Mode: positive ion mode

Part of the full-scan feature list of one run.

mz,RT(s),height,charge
482.327,677,9.1e0,-
114.084,677,4.1e0,-
505.261,677,4.2e1,-
273.182,677,4.1e0,-
130.018,677,4.1e0,-
158.964,678,3.9e1,-
184.992,678,2.4e1,-
182.993,678,1.9e1,-
101.019,678,6.1e0,-
527.238,678,2.0e1,-
507.267,679,2.2e1,-
533.204,679,3.0e0,-
267.175,679,3.0e0,-
137.965,679,4.5e0,-
110.520,679,4.1e0,-
184.988,680,2.3e1,-
149.958,680,8.1e0,-
112.969,680,6.1e0,-
300.976,680,4.1e0,-
145.961,680,1.6e1,-
113.019,680,1.5e1,-
545.224,680,4.1e0,-
143.967,681,2.2e1,-
137.991,681,5.1e0,-
142.983,681,6.1e0,-
100.964,681,5.1e0,-
114.962,681,4.1e0,-
488.252,682,2.8e1,-
142.956,682,5.3e0,-
287.128,682,4.1e0,-
112.521,682,2.1e1,-
102.507,683,5.2e0,-
159.974,683,5.1e0,-
333.245,683,3.8e1,-
110.526,683,7.1e0,-
138.987,683,6.1e0,-
367.371,683,4.1e0,-
561.170,684,1.0e1,-
633.195,684,1.7e1,-
288.631,684,7.9e0,-
171.995,684,5.1e0,-
452.244,685,2.4e1,-
596.314,685,1.3e1,-
102.089,685,7.1e0,-
240.104,685,5.1e0,-
109.107,685,4.7e0,-
279.153,685,3.0e0,-
223.992,685,1.4e1,-
581.294,685,1.1e1,-
165.992,685,1.0e1,-
101.076,685,1.0e1,-
102.034,685,5.1e0,-
561.256,686,1.5e1,-
563.183,686,8.1e0,-
153.011,686,4.1e0,-
635.207,687,2.2e1,-
113.021,687,1.5e1,-
241.891,687,1.4e1,-
111.986,687,1.0e1,-
300.986,687,5.1e0,-
101.509,687,5.1e0,-
101.012,688,5.1e0,-
495.183,688,4.1e0,-
633.195,689,9.9e0,-
111.523,689,2.7e1,-
143.961,690,2.1e1,-
533.344,690,7.1e0,-
562.276,690,4.5e0,-
115.969,690,2.5e1,-
114.979,690,5.1e0,-
154.000,690,4.6e0,-
436.358,690,4.1e0,-
113.018,691,1.5e1,-
102.094,691,1.2e1,-
243.885,691,1.0e1,-
337.274,691,3.2e1,-
111.980,691,1.0e1,-
158.000,691,9.5e0,-
204.139,691,4.1e0,-
566.196,691,4.1e0,-
337.281,692,2.9e1,-
154.971,692,6.7e0,-
527.243,693,1.3e1,-
101.074,693,9.1e0,-
158.968,693,4.1e1,-
558.155,693,9.9e0,-
100.962,693,5.1e0,-
112.518,694,1.6e1,-
130.011,694,7.1e0,-
651.216,694,5.1e0,-
139.993,694,3.6e1,-
366.378,694,1.4e1,-
125.965,694,5.1e0,-
107.074,694,5.1e0,-
124.961,694,4.4e0,-
111.520,695,2.2e1,-
241.887,695,1.9e1,-
598.310,695,7.1e0,-
182.991,696,2.9e1,-
140.997,696,1.9e1,-
185.987,696,8.0e0,-
579.298,696,2.2e1,-
107.069,697,4.7e0,-
508.262,697,4.1e0,-
111.525,698,2.0e1,-
259.206,698,1.0e1,-
480.306,698,9.1e0,-
114.022,698,5.1e0,-
143.962,698,2.5e1,-
112.957,698,6.1e0,-
479.294,699,3.1e1,-
171.992,699,5.1e0,-
280.238,700,1.0e1,-
130.018,700,6.1e0,-
101.011,700,6.0e0,-
335.258,700,4.3e1,-
111.982,700,8.9e0,-
156.992,701,1.2e1,-
507.284,701,1.3e1,-
279.239,702,4.2e1,-
287.648,702,4.5e0,-
171.152,702,4.1e0,-
579.284,702,2.0e1,-
186.991,702,1.2e1,-
102.131,703,5.6e0,-
280.246,703,1.4e1,-
313.908,704,7.1e0,-
108.969,704,5.1e0,-
141.000,704,2.1e1,-
101.075,704,1.4e1,-
597.302,704,9.1e0,-
178.991,704,7.8e0,-
354.281,705,1.1e1,-
130.970,705,1.5e1,-
109.530,705,4.1e0,-
335.262,706,3.0e1,-
143.965,707,3.2e1,-
243.893,707,1.5e1,-
433.231,707,9.1e0,-
242.901,707,7.1e0,-
522.292,708,2.2e1,-
101.965,708,4.1e0,-
241.897,709,1.7e1,-
182.193,709,5.1e0,-
269.190,709,4.1e0,-
112.959,710,1.3e1,-
168.000,710,4.1e0,-
111.523,711,3.0e1,-
111.982,711,1.1e1,-
114.019,711,5.8e0,-
243.217,711,4.1e0,-
158.001,712,1.0e1,-
158.965,712,3.7e1,-
180.975,712,4.1e0,-
489.269,713,2.2e1,-
113.020,713,1.6e1,-
144.988,713,7.1e0,-
434.234,713,4.1e0,-
102.124,714,6.1e0,-
241.885,714,1.5e1,-
101.011,714,4.1e0,-
496.341,715,1.3e1,-
201.014,715,1.2e1,-
314.241,715,6.2e0,-
487.153,715,4.1e0,-
528.411,715,2.6e1,-
140.999,715,2.2e1,-
145.960,715,1.4e1,-
484.393,716,3.9e1,-
184.992,716,3.4e1,-
165.994,716,1.6e1,-
144.992,716,1.0e1,-
445.314,716,3.3e1,-
366.332,717,4.1e1,-
411.361,717,1.3e1,-
110.022,718,3.4e1,-
223.993,718,1.3e1,-
169.982,718,8.1e0,-
101.014,718,7.1e0,-
100.960,718,5.2e0,-
125.965,718,7.1e0,-
529.415,718,7.1e0,-
101.968,718,4.1e0,-
379.315,719,4.3e1,-
182.976,719,2.7e1,-
498.408,719,2.2e1,-
178.993,719,7.1e0,-
145.931,719,5.4e0,-
440.361,720,4.4e1,-
143.963,720,3.2e1,-
145.964,720,9.1e0,-
455.391,720,7.1e0,-
101.514,720,5.1e0,-
436.344,720,5.1e0,-
158.007,720,1.1e1,-
411.346,720,7.1e0,-
380.337,721,3.7e1,-
102.091,721,1.1e1,-
314.224,721,4.1e0,-
454.296,721,3.5e1,-
